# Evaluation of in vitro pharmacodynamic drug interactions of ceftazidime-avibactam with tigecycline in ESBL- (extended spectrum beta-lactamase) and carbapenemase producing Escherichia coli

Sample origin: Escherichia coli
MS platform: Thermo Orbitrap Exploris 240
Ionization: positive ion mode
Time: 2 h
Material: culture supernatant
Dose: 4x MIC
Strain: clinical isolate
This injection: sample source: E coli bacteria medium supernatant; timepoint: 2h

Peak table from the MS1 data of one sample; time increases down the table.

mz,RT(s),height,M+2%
613.329,869,5.7e5,-
166.086,870,5.3e6,-
190.618,870,2.7e6,-
360.199,870,2.6e6,-
322.708,870,1.2e6,-
419.237,870,1.0e6,-
793.503,870,6.7e5,-
199.131,871,5.6e6,-
397.269,872,1.1e6,-
416.297,873,6.8e6,2
208.652,873,4.1e6,-
89.107,873,2.9e6,-
551.303,873,2.3e6,-
277.152,873,1.3e6,-
607.315,873,6.0e5,-
298.137,873,5.5e5,-
305.158,874,1.6e6,-
259.129,874,8.5e5,-
251.166,875,8.2e5,-
266.166,876,1.4e6,-
361.183,876,5.3e5,-
531.324,877,9.8e5,-
639.812,877,9.1e5,-
222.655,877,8.7e5,-
218.150,878,4.0e6,-
118.086,878,4.0e6,-
166.086,879,5.3e6,-
150.058,879,3.0e6,-
120.065,879,1.5e6,-
216.134,879,1.4e6,-
132.065,879,1.1e6,-
84.081,879,7.9e5,-
235.142,879,7.4e5,-
256.126,879,6.9e5,-
70.065,880,3.5e6,-
276.166,880,2.5e6,-
363.187,881,7.9e5,-
225.144,881,5.2e5,-
291.166,882,1.1e6,-
333.176,882,5.9e5,-
471.328,883,6.7e5,-
494.246,884,8.2e5,-
427.095,884,1.0e6,-
503.318,884,9.0e5,-
402.209,884,6.7e5,-
252.163,884,5.5e5,-
275.171,885,3.4e6,-
303.177,885,2.5e6,-
90.055,885,2.0e6,-
828.401,885,1.0e6,-
510.215,885,6.6e5,-
118.086,886,3.8e6,-
104.070,886,1.9e6,-
388.291,886,1.3e6,-
316.689,887,2.4e6,-
248.160,888,3.6e6,-
632.371,888,7.7e5,-
104.070,890,2.0e6,-
573.288,890,6.9e5,-
720.856,890,6.6e5,-
290.145,891,5.2e6,-
262.139,891,4.4e6,-
719.854,891,1.9e6,-
480.239,891,1.0e6,-
433.204,891,7.6e5,-
287.148,891,7.3e5,-
147.113,892,3.5e6,-
416.297,892,1.9e6,-
294.676,892,5.5e5,-
374.276,893,1.8e6,-
208.652,893,1.5e6,-
217.118,893,1.3e6,-
84.081,893,9.1e5,-
235.142,893,6.3e5,-
377.166,894,7.4e5,-
119.118,894,7.0e5,-
405.198,894,6.8e5,-
431.236,894,5.8e5,-
408.204,894,5.7e5,-
445.313,896,8.1e5,-
513.272,896,7.2e5,-
436.732,897,7.4e5,-
261.155,898,1.0e6,-
390.209,898,6.1e5,-
361.183,899,2.2e6,-
199.131,901,5.3e5,-
333.176,903,6.4e5,-
166.086,904,4.8e6,-
391.182,904,2.6e6,2
84.081,904,6.1e5,-
281.151,905,6.3e5,-
304.161,906,5.0e6,-
315.700,906,6.3e5,-
90.055,907,1.9e6,-
276.155,908,6.5e6,-
187.107,908,1.6e6,-
84.081,908,7.4e5,-
174.135,909,3.5e6,-
363.187,909,6.7e5,-
325.160,910,1.1e6,-
349.171,911,5.2e5,-
90.055,912,1.9e6,-
555.288,912,7.4e5,-
290.145,912,6.6e5,-
488.905,913,5.5e5,-
194.649,914,1.3e6,-
146.128,914,9.0e5,-
732.351,915,9.1e5,-
473.344,917,1.5e6,-
488.571,917,7.4e5,-
146.129,918,2.5e6,-
120.065,918,1.3e6,-
129.102,919,8.2e5,-
72.081,921,3.0e6,-
262.151,921,1.1e6,-
489.339,921,8.3e5,-
499.754,921,7.5e5,-
517.334,922,2.3e6,4
494.246,922,8.9e5,-
259.171,922,6.4e5,-
383.240,923,1.8e6,-
118.086,924,3.5e6,-
436.714,925,1.0e6,-
703.018,926,7.1e5,-
234.145,927,3.4e6,-
832.391,928,5.3e5,-
703.352,929,9.1e5,-
555.264,929,7.0e5,-
70.065,930,3.3e6,-
462.256,931,2.0e6,-
215.648,933,1.4e6,-
416.298,933,1.3e6,-
273.048,933,9.4e5,-
208.652,933,6.5e5,-
381.224,934,1.1e6,-
547.290,936,9.0e5,-
118.086,937,3.4e6,-
293.135,938,7.3e5,-
618.807,939,8.2e5,-
250.122,940,5.8e5,-
582.299,941,4.1e6,-
704.849,941,5.6e5,-
72.081,943,3.2e6,-
166.086,944,5.1e6,-
70.065,944,3.4e6,-
410.273,944,5.1e5,17
186.136,944,3.7e6,-
90.055,944,2.0e6,-
402.282,946,2.6e6,-
201.645,946,1.3e6,-
118.086,947,3.7e6,-
72.081,947,3.0e6,-
458.727,947,5.9e5,-
518.780,951,5.3e5,-
187.642,952,1.7e6,-
526.298,955,4.7e6,4
263.653,955,9.8e5,-
271.661,957,5.4e5,-
179.128,958,3.8e6,-
147.113,958,2.4e6,-
90.055,958,2.0e6,-
375.273,958,1.6e6,-
132.065,958,1.1e6,-
396.258,958,8.2e5,-
84.081,958,6.5e5,-
166.086,959,5.6e6,-
70.065,959,3.4e6,-
72.081,959,3.2e6,-
150.058,959,2.9e6,-
381.224,959,2.3e6,-
104.070,959,2.0e6,-
120.065,959,1.5e6,-
246.181,960,1.8e6,-
461.308,960,7.3e5,-
225.144,962,6.1e5,-
250.657,963,5.7e5,-
120.065,965,1.4e6,-
201.645,969,3.3e6,-
284.171,970,2.2e6,-
413.214,973,6.3e5,-
461.308,974,1.3e6,-
72.081,976,2.9e6,-
369.126,977,9.7e5,9
674.838,978,1.1e6,-
309.172,979,8.4e5,-
320.692,979,5.2e5,-
388.291,980,1.4e6,-
70.065,981,3.3e6,-
229.148,983,6.1e5,-
312.177,984,4.7e6,-
156.592,984,9.4e5,-
166.086,985,4.5e6,-
173.134,985,5.5e5,-
118.086,986,3.3e6,-
72.081,986,2.9e6,-
147.113,990,2.0e6,-
447.235,991,3.3e6,4
166.086,992,4.7e6,-
438.271,992,1.1e6,-
374.276,993,5.6e6,2
118.086,993,3.7e6,-
72.081,993,3.0e6,-
266.161,995,1.3e6,-
285.169,996,7.8e5,-
166.086,998,4.9e6,-
70.065,998,3.4e6,-
74.060,998,6.6e5,-
207.111,999,7.0e5,-
413.214,1000,2.7e6,-
166.086,1002,4.7e6,-
132.065,1003,9.8e5,-
153.033,1004,6.4e5,-
152.036,1006,1.3e6,6
265.015,1006,9.4e5,29
241.999,1006,8.4e5,30
223.989,1006,8.3e5,27
123.040,1006,7.6e5,17
169.046,1006,7.4e5,14
110.009,1007,3.0e6,14
103.123,1007,1.1e6,-
128.019,1007,9.8e5,14
86.096,1009,6.3e6,-
166.086,1010,4.6e6,-
72.081,1010,3.1e6,-
72.081,1016,2.7e6,-
413.225,1017,2.4e6,-
166.086,1018,4.7e6,-
72.081,1018,2.8e6,-
132.065,1018,1.1e6,-
683.823,1019,9.6e5,-
284.182,1019,8.7e5,-
284.163,1019,7.0e5,28
285.169,1020,2.0e6,-
266.161,1020,1.7e6,-
156.077,1021,4.0e6,-
567.335,1021,8.8e5,-
322.127,1021,6.3e5,8
147.113,1022,1.8e6,-
306.153,1022,1.4e6,-
86.096,1023,6.8e6,-
86.096,1026,6.8e6,-
166.086,1026,4.5e6,-
70.065,1026,3.3e6,-
147.113,1026,1.8e6,-
90.055,1026,1.8e6,-
369.199,1026,6.2e5,13
74.060,1027,5.5e5,-
118.086,1028,3.4e6,-
491.787,1030,1.0e6,-
133.032,1030,6.8e5,-
118.086,1032,3.4e6,-
150.058,1032,2.6e6,-
117.074,1038,9.6e5,-
132.065,1038,8.7e5,-
376.255,1038,6.1e5,-
86.096,1040,6.8e6,-
100.076,1040,8.0e5,-
72.081,1042,2.9e6,-
404.250,1042,1.5e6,-
132.065,1042,9.4e5,-
166.086,1043,4.5e6,-
120.065,1043,1.2e6,-
90.055,1047,1.8e6,-
74.060,1048,6.1e5,-
86.096,1049,6.8e6,-
118.086,1049,3.8e6,-
120.065,1049,1.3e6,-
438.271,1050,2.8e6,-
72.081,1050,2.8e6,-
219.639,1050,9.0e5,-
90.055,1051,1.8e6,-
147.113,1051,1.5e6,-
166.086,1053,4.6e6,-
132.065,1053,8.8e5,-
104.070,1054,1.6e6,-
86.096,1054,6.9e6,-
120.065,1056,1.4e6,-
147.113,1057,1.5e6,-
117.074,1057,1.1e6,-
132.065,1057,9.6e5,-
100.076,1057,7.7e5,-
131.118,1057,7.5e5,-
166.086,1058,4.5e6,-
118.086,1058,3.5e6,-
72.081,1058,2.7e6,-
90.055,1059,1.9e6,-
120.065,1060,1.4e6,-
74.060,1064,5.5e5,-
72.081,1066,2.8e6,-
131.118,1068,7.2e5,-
147.113,1069,1.2e6,-
86.096,1070,5.8e6,-
103.123,1071,6.0e5,-
86.096,1072,6.2e6,-
166.086,1072,4.8e6,-
132.065,1072,9.6e5,-
131.118,1072,7.0e5,-
90.055,1073,2.0e6,-
120.065,1075,1.4e6,-
118.086,1076,3.5e6,-
100.076,1076,6.9e5,-
74.060,1077,5.4e5,-
147.113,1078,1.1e6,-
100.076,1078,7.4e5,-
118.086,1079,3.3e6,-
86.096,1080,5.9e6,-
120.065,1080,1.4e6,-
104.070,1081,1.5e6,-
86.096,1082,5.6e6,-
86.096,1084,5.8e6,-
90.055,1084,2.0e6,-
104.070,1084,1.5e6,-
74.060,1085,5.6e5,-
118.086,1086,3.3e6,-
147.113,1087,1.2e6,-
166.086,1088,4.9e6,-
104.070,1093,1.5e6,-
133.032,1094,6.3e5,-
72.081,1096,2.4e6,-
86.096,1098,5.2e6,-
74.060,1098,5.4e5,-
90.055,1100,2.1e6,-
86.096,1101,5.1e6,-
72.081,1103,2.2e6,-
132.065,1103,9.7e5,-
90.055,1104,2.1e6,-
104.070,1104,1.4e6,-
131.118,1104,7.6e5,-
72.081,1106,2.3e6,-
133.032,1106,6.6e5,-
132.065,1107,1.1e6,-
90.055,1108,2.1e6,-
76.039,1108,5.1e5,-
118.086,1109,3.0e6,-
120.065,1113,1.5e6,-
104.070,1114,1.5e6,-
72.081,1115,2.4e6,-
86.096,1116,5.1e6,-
72.081,1116,2.2e6,-
133.032,1118,6.7e5,-
98.071,1118,5.3e5,-
86.096,1119,4.9e6,-
90.055,1119,2.0e6,-
120.065,1119,1.5e6,-
132.065,1119,1.2e6,-
76.039,1119,5.8e5,-
132.065,1123,1.2e6,-
131.118,1126,7.4e5,-
132.102,1127,6.7e6,-
120.065,1127,1.5e6,-
74.060,1127,5.5e5,-
118.086,1128,2.8e6,-
132.065,1129,1.2e6,-
118.086,1131,3.0e6,-
131.118,1131,7.2e5,-
74.060,1133,5.6e5,-
76.039,1133,5.4e5,-
100.076,1135,6.6e5,-
132.065,1138,1.2e6,-
131.118,1138,7.3e5,-
133.032,1139,6.2e5,-
118.086,1140,2.9e6,-
76.039,1141,5.5e5,-
86.096,1143,4.6e6,-
90.055,1143,2.0e6,-
147.113,1144,8.0e5,-
131.118,1144,7.1e5,-
132.102,1145,6.6e6,-
72.081,1147,2.2e6,-
86.096,1148,4.5e6,-
133.032,1148,6.2e5,-
72.081,1151,2.2e6,-
166.086,1152,4.9e6,-
104.070,1152,1.3e6,-
76.039,1152,5.7e5,-
116.069,1152,5.3e5,-
132.102,1153,6.8e6,-
120.065,1153,1.6e6,-
133.031,1153,6.3e5,-
72.081,1156,2.0e6,-
118.086,1158,3.0e6,-
70.065,1158,2.9e6,-
147.113,1158,7.9e5,-
74.060,1158,5.4e5,-
130.050,1163,7.1e5,-
132.102,1164,6.5e6,-
72.081,1164,2.1e6,-
90.055,1164,2.0e6,-
86.096,1165,4.6e6,-
118.086,1166,2.8e6,-
72.081,1166,2.1e6,-
60.044,1167,5.8e5,-
118.086,1168,2.8e6,-
90.055,1168,1.9e6,-
132.102,1169,6.3e6,-
166.086,1172,4.7e6,-
120.065,1172,1.4e6,-
100.076,1172,6.0e5,-
90.055,1173,2.0e6,-
132.102,1174,5.7e6,-
